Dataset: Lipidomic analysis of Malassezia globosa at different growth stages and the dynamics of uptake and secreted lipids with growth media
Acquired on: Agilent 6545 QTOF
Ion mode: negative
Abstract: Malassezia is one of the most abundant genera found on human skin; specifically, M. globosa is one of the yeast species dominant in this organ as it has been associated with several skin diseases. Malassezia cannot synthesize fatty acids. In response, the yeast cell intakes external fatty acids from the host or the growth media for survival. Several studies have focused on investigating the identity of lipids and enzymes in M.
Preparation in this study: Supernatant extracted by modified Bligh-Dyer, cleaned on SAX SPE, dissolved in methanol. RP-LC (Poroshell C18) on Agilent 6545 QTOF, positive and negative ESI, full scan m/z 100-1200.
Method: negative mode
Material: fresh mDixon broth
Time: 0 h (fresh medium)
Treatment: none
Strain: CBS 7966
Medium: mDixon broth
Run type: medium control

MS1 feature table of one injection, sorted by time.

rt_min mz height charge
27.00 558.317 1.0e3 -
27.01 146.012 1.7e3 -
27.02 824.633 1.2e3 -
27.03 429.304 2.6e3 -
27.03 517.321 1.9e3 -
27.03 415.320 1.8e3 -
27.04 218.928 1.7e3 -
27.04 557.370 1.5e3 -
27.04 142.925 1.9e3 -
27.04 502.324 1.5e3 -
27.04 559.326 1.3e3 -
27.05 116.928 2.7e3 -
27.05 826.632 1.4e3 1
27.06 118.996 1.3e3 -
27.06 335.013 1.3e3 -
27.06 556.372 1.2e3 -
27.06 443.321 9.7e2 -
27.07 113.003 1.9e3 -
27.07 503.321 1.4e3 -
27.07 157.014 1.3e3 -
27.07 460.335 1.2e3 -
27.08 505.318 1.4e3 -
27.09 463.320 1.3e3 -
27.09 529.323 1.1e3 -
27.09 154.973 1.0e3 -
27.09 415.308 1.2e3 -
27.10 247.062 1.4e3 -
27.10 506.321 9.7e2 -
27.11 513.329 1.8e3 -
27.11 501.324 1.1e3 -
27.12 103.002 2.4e3 -
27.12 490.321 1.4e3 -
27.12 143.901 2.9e3 -
27.12 158.976 1.2e3 -
27.13 559.329 1.3e3 -
27.13 102.005 1.5e3 -
27.14 175.874 1.2e3 -
27.14 504.321 1.1e3 -
27.16 463.321 1.3e3 -
27.16 186.956 1.3e3 -
27.18 530.321 2.4e3 -
27.18 475.308 1.4e3 -
27.18 558.332 1.4e3 -
27.18 129.003 1.0e3 -
27.19 491.322 1.7e3 -
27.23 223.025 1.0e3 -
27.23 506.321 1.1e3 -
27.24 284.269 1.0e3 -
27.24 221.023 1.3e3 -
27.25 192.015 1.6e3 -
27.26 148.008 2.2e3 -
27.26 151.001 1.2e3 -
27.26 177.001 1.5e3 -
27.26 248.961 1.0e3 -
27.28 104.001 2.6e3 -
27.28 113.003 2.4e3 -
27.28 129.001 1.1e3 -
27.29 114.936 1.8e3 -
27.29 147.009 1.8e3 -
27.29 223.029 1.0e3 -
27.30 155.013 9.9e2 -
27.31 176.002 9.6e2 -
27.32 175.003 2.8e3 -
27.33 246.026 1.4e3 -
27.33 248.024 1.3e3 -
27.33 233.009 1.9e3 -
27.33 182.988 1.4e3 -
27.33 1079.976 9.9e2 -
27.34 160.008 2.3e3 -
27.34 176.020 2.1e3 -
27.35 202.019 2.9e3 -
27.36 187.004 1.9e3 -
27.38 112.007 1.3e3 -
27.38 190.019 1.2e3 -
27.38 161.004 2.5e3 -
27.38 129.021 1.8e3 -
27.38 223.026 1.3e3 -
27.40 174.025 1.1e3 -
27.41 232.013 1.6e3 -
27.41 186.007 1.5e3 -
27.41 173.010 1.0e3 -
27.41 249.021 1.5e3 -
27.41 206.014 1.3e3 -
27.41 195.008 1.0e3 -
27.43 157.015 2.4e3 -
27.43 191.017 1.4e3 -
27.43 116.934 1.0e3 -
27.43 236.024 1.3e3 -
27.45 223.028 1.7e3 -
27.48 174.007 2.0e3 -
27.49 218.032 1.2e3 -
27.52 219.030 1.9e3 -
27.53 178.017 1.9e3 -
27.53 150.004 1.0e3 -
27.54 247.025 1.3e3 -
27.54 177.000 1.0e3 -
27.55 207.010 1.7e3 -
27.56 223.021 1.3e3 -
27.58 248.026 1.0e3 -
27.60 201.022 1.2e3 -
27.63 160.008 1.9e3 -
27.64 175.022 1.7e3 -
27.64 107.013 1.1e3 -
27.64 116.929 1.0e3 -
27.65 112.007 1.5e3 -
27.65 193.011 1.7e3 -
27.67 246.027 9.8e2 -
27.68 109.041 1.1e3 -
27.70 177.017 2.5e3 -
27.71 220.027 2.0e3 -
27.73 221.025 2.4e3 -
27.73 223.020 1.6e3 -
27.76 248.023 1.5e3 -
27.78 127.897 1.4e3 -
27.80 165.042 1.1e3 -
27.80 214.833 9.9e2 -
27.82 155.011 1.1e3 -
27.83 151.021 1.0e3 -
27.86 109.009 1.1e3 -
27.87 178.016 2.0e3 -
27.88 153.016 1.9e3 -
27.89 232.012 1.1e3 -
27.89 180.923 9.7e2 -
27.92 284.269 9.8e2 -
28.00 225.796 1.6e3 -
28.00 109.041 1.5e3 -
28.01 223.021 1.2e3 -
28.02 157.872 1.0e3 -
28.03 107.025 1.4e3 -
28.08 223.024 1.2e3 -
28.11 116.025 1.4e3 -
28.11 175.022 1.1e3 -
28.14 232.763 1.0e3 -
28.17 284.268 9.7e2 -
28.18 134.877 1.0e3 -
28.20 223.798 2.6e3 -
28.21 223.020 1.4e3 -
28.21 181.010 1.5e3 -
28.26 223.023 1.3e3 -
28.26 107.025 1.4e3 -
28.28 119.025 1.2e3 -
28.30 239.060 9.9e2 -
28.31 171.831 2.0e3 -
28.31 178.016 1.9e3 -
28.32 168.836 2.0e3 -
28.32 223.020 1.5e3 -
28.33 104.001 9.6e2 -
28.35 109.009 1.5e3 -
28.40 203.017 1.0e3 -
28.41 221.800 1.6e3 -
28.41 156.011 1.1e3 -
28.41 180.013 1.0e3 -
28.45 223.021 1.6e3 -
28.47 109.041 1.6e3 -
28.47 121.040 1.1e3 -
28.47 172.830 2.0e3 -
28.48 152.019 1.9e3 -
28.49 151.000 9.8e2 -
28.53 157.007 1.1e3 -
28.53 174.828 1.6e3 -
28.55 222.023 1.7e3 -
28.55 180.013 1.1e3 -
28.55 119.025 1.1e3 -
28.58 138.860 1.4e3 -
28.58 127.897 1.2e3 -
28.58 225.016 1.2e3 -
28.61 155.011 1.7e3 -
28.61 180.923 1.2e3 -
28.62 107.013 9.6e2 -
28.64 104.997 1.7e3 -
28.66 153.016 2.2e3 -
28.68 154.015 1.4e3 -
28.68 151.021 1.1e3 -
28.70 163.908 1.2e3 -
28.72 179.013 2.4e3 -
28.73 223.021 1.3e3 -
28.73 114.936 1.1e3 -
28.73 132.879 9.6e2 -
28.76 116.026 1.4e3 -
28.77 182.989 2.2e3 -
28.78 106.041 1.0e3 -
28.80 182.922 9.6e2 -
28.80 221.023 9.6e2 -
28.81 111.004 1.4e3 -
28.81 204.016 1.2e3 -
28.82 134.877 9.7e2 -
28.83 181.009 1.4e3 -
28.85 197.024 1.0e3 -
28.87 109.009 1.9e3 -
28.94 198.021 1.0e3 -
29.00 221.026 1.8e3 -
29.01 119.025 1.1e3 -
29.04 174.956 1.4e3 -
29.12 132.879 1.0e3 -
29.14 160.008 1.5e3 -
29.15 176.020 1.5e3 -
29.27 107.025 1.3e3 -
29.28 152.020 1.5e3 -
29.31 107.014 1.0e3 -
29.38 114.937 1.5e3 -
